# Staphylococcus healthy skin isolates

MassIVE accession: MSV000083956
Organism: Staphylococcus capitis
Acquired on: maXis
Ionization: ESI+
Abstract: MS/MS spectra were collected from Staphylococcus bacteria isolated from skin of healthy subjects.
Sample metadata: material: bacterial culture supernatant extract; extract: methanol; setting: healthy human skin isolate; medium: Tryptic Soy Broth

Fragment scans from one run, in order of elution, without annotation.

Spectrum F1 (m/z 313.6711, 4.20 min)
# ProductMz | norm. int. (%)
86.094 | 17
116.070 | 18
200.161 | 100
201.166 | 19
206.052 | 32
223.087 | 21
273.133 | 15
277.193 | 15
297.166 | 22
301.120 | 32

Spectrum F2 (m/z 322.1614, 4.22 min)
# ProductMz | norm. int. (%)
90.054 | 24
218.123 | 54
219.126 | 22
246.111 | 19
246.143 | 22
274.150 | 100
275.159 | 27
293.103 | 17
305.215 | 26
322.162 | 72

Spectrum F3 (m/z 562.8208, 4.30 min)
# ProductMz | norm. int. (%)
118.090 | 38
199.118 | 25
199.147 | 33
213.083 | 28
217.115 | 24
227.109 | 25
229.154 | 54
238.120 | 23
245.125 | 31
344.182 | 100

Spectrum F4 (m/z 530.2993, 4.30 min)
# ProductMz | norm. int. (%)
166.084 | 33
203.078 | 17
227.100 | 23
229.156 | 100
230.156 | 16
264.093 | 20
264.167 | 25
299.126 | 22
302.149 | 14
530.293 | 30

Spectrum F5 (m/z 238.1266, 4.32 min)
# ProductMz | norm. int. (%)
83.088 | 12
215.036 | 3
223.111 | 3
238.125 | 100

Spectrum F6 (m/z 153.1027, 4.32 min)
# ProductMz | norm. int. (%)
152.110 | 27
153.066 | 23
153.104 | 100
153.136 | 37

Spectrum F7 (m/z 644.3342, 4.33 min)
# ProductMz | norm. int. (%)
229.112 | 9
229.154 | 100
230.158 | 14
255.114 | 7
257.151 | 9
340.183 | 13
360.188 | 8
380.168 | 10
416.193 | 9
644.326 | 13

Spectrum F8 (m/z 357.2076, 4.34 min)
# ProductMz | norm. int. (%)
106.045 | 23
175.152 | 30
183.147 | 21
185.167 | 22
193.164 | 21
229.161 | 43
247.121 | 100
253.118 | 24
275.103 | 36
275.119 | 26

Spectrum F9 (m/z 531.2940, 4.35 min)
# ProductMz | norm. int. (%)
200.068 | 30
227.131 | 24
229.117 | 27
229.154 | 100
230.160 | 52
245.106 | 47
300.137 | 42
376.220 | 25
401.211 | 25
429.182 | 31

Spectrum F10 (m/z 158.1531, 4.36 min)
# ProductMz | norm. int. (%)
115.954 | 4
158.154 | 100

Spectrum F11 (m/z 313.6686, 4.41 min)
# ProductMz | norm. int. (%)
86.099 | 12
116.070 | 100
117.076 | 6
183.150 | 8
206.057 | 13
211.143 | 8
273.133 | 53
274.136 | 10
301.131 | 37
302.131 | 9

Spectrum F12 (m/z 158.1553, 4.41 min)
# ProductMz | norm. int. (%)
102.090 | 15
158.153 | 100

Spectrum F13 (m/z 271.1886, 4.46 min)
# ProductMz | norm. int. (%)
120.088 | 3
211.142 | 15
229.220 | 12
253.209 | 16
254.214 | 14
271.185 | 100

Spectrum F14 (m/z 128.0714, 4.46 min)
# ProductMz | norm. int. (%)
128.071 | 100
128.098 | 31

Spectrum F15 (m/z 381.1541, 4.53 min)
# ProductMz | norm. int. (%)
102.058 | 7
105.034 | 26
106.036 | 8
107.038 | 6
120.065 | 8
146.038 | 6
185.074 | 6
231.118 | 7
379.160 | 8
381.157 | 100

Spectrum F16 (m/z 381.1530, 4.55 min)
# ProductMz | norm. int. (%)
105.035 | 100
190.108 | 38
227.089 | 29
231.125 | 72
244.157 | 27
245.125 | 28
273.131 | 81
335.150 | 34
338.209 | 28
366.147 | 45

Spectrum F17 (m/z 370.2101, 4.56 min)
# ProductMz | norm. int. (%)
87.052 | 10
116.073 | 10
175.063 | 10
188.038 | 14
206.057 | 18
229.156 | 67
255.124 | 15
273.137 | 100
301.128 | 41
354.137 | 10

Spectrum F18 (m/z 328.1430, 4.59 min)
# ProductMz | norm. int. (%)
116.074 | 33
185.161 | 62
221.104 | 36
222.094 | 46
238.110 | 64
244.128 | 64
245.126 | 42
268.047 | 34
310.134 | 62
328.141 | 100

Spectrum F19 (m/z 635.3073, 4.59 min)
# ProductMz | norm. int. (%)
116.068 | 16
229.156 | 27
230.119 | 21
233.128 | 17
261.119 | 16
357.181 | 100
358.177 | 22
520.243 | 58
521.242 | 21
635.305 | 46

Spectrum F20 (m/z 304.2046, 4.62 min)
# ProductMz | norm. int. (%)
113.049 | 23
114.064 | 18
156.151 | 13
245.125 | 15
261.124 | 12
261.155 | 12
279.118 | 19
284.990 | 17
288.057 | 17
304.202 | 100

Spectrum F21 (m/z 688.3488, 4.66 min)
# ProductMz | norm. int. (%)
183.150 | 52
211.146 | 66
229.159 | 23
326.206 | 100
327.211 | 22
335.150 | 73
336.151 | 24
363.138 | 39
460.195 | 27
573.280 | 30

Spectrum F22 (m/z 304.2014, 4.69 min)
# ProductMz | norm. int. (%)
118.090 | 30
181.164 | 24
206.085 | 19
218.081 | 32
218.102 | 21
220.141 | 26
248.141 | 100
275.163 | 50
298.074 | 19
300.031 | 20

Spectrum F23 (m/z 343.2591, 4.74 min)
# ProductMz | norm. int. (%)
116.069 | 100
132.103 | 52
167.076 | 53
175.105 | 95
175.130 | 47
220.182 | 48
266.083 | 50
291.183 | 47
302.112 | 66
325.261 | 57

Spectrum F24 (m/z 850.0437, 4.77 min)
# ProductMz | norm. int. (%)
229.160 | 12
236.950 | 7
259.164 | 10
358.927 | 9
375.203 | 7
396.200 | 8
675.991 | 8
807.987 | 100
808.998 | 25
850.047 | 64

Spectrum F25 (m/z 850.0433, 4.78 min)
# ProductMz | norm. int. (%)
236.958 | 10
287.190 | 7
319.939 | 12
320.936 | 8
580.298 | 8
807.879 | 11
807.926 | 11
807.996 | 100
808.989 | 20
850.051 | 41

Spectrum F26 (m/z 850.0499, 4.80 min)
# ProductMz | norm. int. (%)
229.135 | 8
230.113 | 13
231.076 | 16
543.975 | 12
559.194 | 10
563.968 | 10
675.991 | 12
807.999 | 100
809.038 | 18
850.041 | 36

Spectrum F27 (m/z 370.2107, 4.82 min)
# ProductMz | norm. int. (%)
181.123 | 10
206.071 | 13
229.117 | 11
229.153 | 100
230.151 | 13
231.177 | 12
254.116 | 11
273.135 | 37
301.122 | 18
332.948 | 8

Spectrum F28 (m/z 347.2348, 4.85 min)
# ProductMz | norm. int. (%)
172.167 | 9
200.124 | 9
200.163 | 100
201.175 | 9
203.159 | 11
206.135 | 7
229.131 | 8
291.103 | 10
328.250 | 8
341.204 | 9

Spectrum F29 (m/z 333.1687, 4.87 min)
# ProductMz | norm. int. (%)
149.057 | 9
208.063 | 11
220.128 | 22
250.863 | 7
253.097 | 12
279.220 | 8
297.235 | 10
309.015 | 7
331.130 | 8
333.172 | 100

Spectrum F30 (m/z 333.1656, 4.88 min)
# ProductMz | norm. int. (%)
116.070 | 44
174.129 | 100
213.153 | 65
220.132 | 78
271.080 | 28
277.107 | 21
291.241 | 37
317.111 | 50
321.076 | 33
324.203 | 38

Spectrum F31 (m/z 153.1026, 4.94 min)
# ProductMz | norm. int. (%)
136.097 | 14
153.104 | 100

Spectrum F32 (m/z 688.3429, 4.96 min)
# ProductMz | norm. int. (%)
183.151 | 30
211.145 | 68
268.071 | 49
326.207 | 100
327.215 | 28
335.149 | 70
363.146 | 49
460.201 | 20
573.275 | 39
688.335 | 33

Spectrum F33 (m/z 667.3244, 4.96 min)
# ProductMz | norm. int. (%)
199.141 | 6
264.071 | 7
264.112 | 71
288.831 | 5
292.106 | 100
293.042 | 5
293.112 | 26
312.158 | 6
332.142 | 5
592.251 | 5

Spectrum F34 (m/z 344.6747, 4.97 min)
# ProductMz | norm. int. (%)
86.092 | 9
116.070 | 100
117.077 | 9
268.072 | 29
269.073 | 9
293.104 | 10
307.086 | 13
320.086 | 9
335.149 | 77
336.157 | 14

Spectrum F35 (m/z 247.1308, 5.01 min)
# ProductMz | norm. int. (%)
124.088 | 38
166.162 | 15
212.149 | 23
218.142 | 28
247.132 | 100

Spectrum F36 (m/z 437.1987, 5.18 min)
# ProductMz | norm. int. (%)
98.058 | 12
116.065 | 11
219.122 | 12
230.152 | 12
294.185 | 12
303.124 | 8
305.130 | 8
403.224 | 9
435.146 | 10
437.193 | 100

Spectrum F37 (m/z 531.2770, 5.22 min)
# ProductMz | norm. int. (%)
91.055 | 15
118.084 | 46
119.085 | 100
120.089 | 16
133.072 | 40
229.149 | 26
263.124 | 20
411.184 | 22
417.223 | 19
531.285 | 23

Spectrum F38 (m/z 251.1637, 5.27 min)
# ProductMz | norm. int. (%)
84.043 | 70
139.042 | 68
195.093 | 77
195.138 | 27
211.138 | 100
227.100 | 73
228.992 | 62
245.079 | 59

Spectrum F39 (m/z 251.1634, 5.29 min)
# ProductMz | norm. int. (%)
195.100 | 97
196.107 | 100
209.086 | 75
211.013 | 29
230.050 | 78

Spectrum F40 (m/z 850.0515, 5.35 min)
# ProductMz | norm. int. (%)
84.081 | 12
197.120 | 11
307.120 | 12
393.187 | 11
506.245 | 11
522.268 | 14
807.849 | 13
807.995 | 100
808.980 | 24
850.045 | 63

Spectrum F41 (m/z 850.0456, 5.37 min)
# ProductMz | norm. int. (%)
307.114 | 13
420.207 | 10
543.963 | 13
583.984 | 9
599.298 | 9
675.989 | 12
807.924 | 16
808.001 | 100
809.016 | 27
850.048 | 25

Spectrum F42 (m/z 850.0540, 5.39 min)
# ProductMz | norm. int. (%)
120.081 | 12
307.112 | 11
323.199 | 11
543.991 | 12
573.276 | 11
675.980 | 19
695.962 | 10
808.006 | 100
808.994 | 19
850.065 | 57

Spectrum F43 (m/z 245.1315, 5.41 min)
# ProductMz | norm. int. (%)
218.847 | 19
232.063 | 75
241.109 | 100

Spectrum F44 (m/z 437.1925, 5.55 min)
# ProductMz | norm. int. (%)
136.062 | 22
166.085 | 16
229.159 | 18
243.040 | 21
287.129 | 23
315.965 | 15
384.033 | 18
395.184 | 17
428.709 | 20
437.193 | 100

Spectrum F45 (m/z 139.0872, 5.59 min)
# ProductMz | norm. int. (%)
92.049 | 8
94.068 | 7
109.080 | 4
120.027 | 7
120.047 | 6
121.077 | 12
139.088 | 100

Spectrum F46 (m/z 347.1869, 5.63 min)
# ProductMz | norm. int. (%)
132.079 | 47
212.112 | 100
253.205 | 70
291.121 | 96
294.139 | 61
306.098 | 37
317.834 | 43
326.062 | 38

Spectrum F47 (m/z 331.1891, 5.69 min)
# ProductMz | norm. int. (%)
219.113 | 10
256.205 | 9
275.120 | 11
276.146 | 8
307.034 | 6
307.072 | 7
308.045 | 10
313.070 | 8
329.177 | 13
331.189 | 100

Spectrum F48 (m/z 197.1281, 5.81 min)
# ProductMz | norm. int. (%)
98.067 | 4
125.115 | 5
133.967 | 3
169.133 | 13
178.979 | 1
190.992 | 4
197.131 | 100

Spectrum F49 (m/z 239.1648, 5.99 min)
# ProductMz | norm. int. (%)
85.098 | 8
111.121 | 7
120.074 | 9
179.081 | 13
191.119 | 10
197.125 | 9
239.163 | 100

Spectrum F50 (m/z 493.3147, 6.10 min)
# ProductMz | norm. int. (%)
107.077 | 12
160.984 | 4
219.114 | 17
228.016 | 12
229.153 | 25
257.067 | 11
412.999 | 6
493.317 | 100

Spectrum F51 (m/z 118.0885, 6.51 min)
# ProductMz | norm. int. (%)
99.687 | 11
118.088 | 100

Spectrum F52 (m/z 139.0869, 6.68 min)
# ProductMz | norm. int. (%)
121.076 | 23
139.085 | 100

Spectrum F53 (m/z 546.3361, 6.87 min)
# ProductMz | norm. int. (%)
263.046 | 41
319.112 | 53
320.115 | 9
375.172 | 88
376.186 | 24
377.178 | 10
431.239 | 35
487.205 | 7
487.296 | 100
488.305 | 43

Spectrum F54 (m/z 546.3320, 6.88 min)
# ProductMz | norm. int. (%)
263.046 | 29
264.043 | 5
319.107 | 32
320.115 | 4
375.174 | 69
376.179 | 29
431.232 | 44
487.299 | 100
488.299 | 41
509.278 | 5

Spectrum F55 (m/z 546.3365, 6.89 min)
# ProductMz | norm. int. (%)
263.049 | 26
319.109 | 35
375.172 | 85
376.176 | 18
431.238 | 27
432.239 | 14
487.295 | 100
488.246 | 8
488.295 | 22
489.299 | 6

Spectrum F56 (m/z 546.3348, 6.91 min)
# ProductMz | norm. int. (%)
104.054 | 11
263.048 | 11
291.086 | 8
319.106 | 26
375.172 | 43
376.172 | 12
431.233 | 34
432.244 | 9
487.294 | 100
488.302 | 31

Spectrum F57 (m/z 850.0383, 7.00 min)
# ProductMz | norm. int. (%)
189.123 | 13
271.942 | 11
431.952 | 15
543.949 | 14
563.970 | 18
666.283 | 12
676.001 | 11
807.994 | 100
809.014 | 12
850.035 | 49

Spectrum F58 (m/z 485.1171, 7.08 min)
# ProductMz | norm. int. (%)
231.145 | 14
263.048 | 19
299.062 | 11
302.057 | 15
305.966 | 10
356.059 | 15
375.180 | 11
431.238 | 13
483.240 | 10
485.113 | 100

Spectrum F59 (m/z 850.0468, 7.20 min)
# ProductMz | norm. int. (%)
129.101 | 20
231.062 | 15
231.092 | 17
250.916 | 17
258.166 | 15
319.926 | 15
655.951 | 16
808.006 | 100
808.985 | 28
850.059 | 20

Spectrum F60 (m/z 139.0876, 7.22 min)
# ProductMz | norm. int. (%)
139.088 | 100
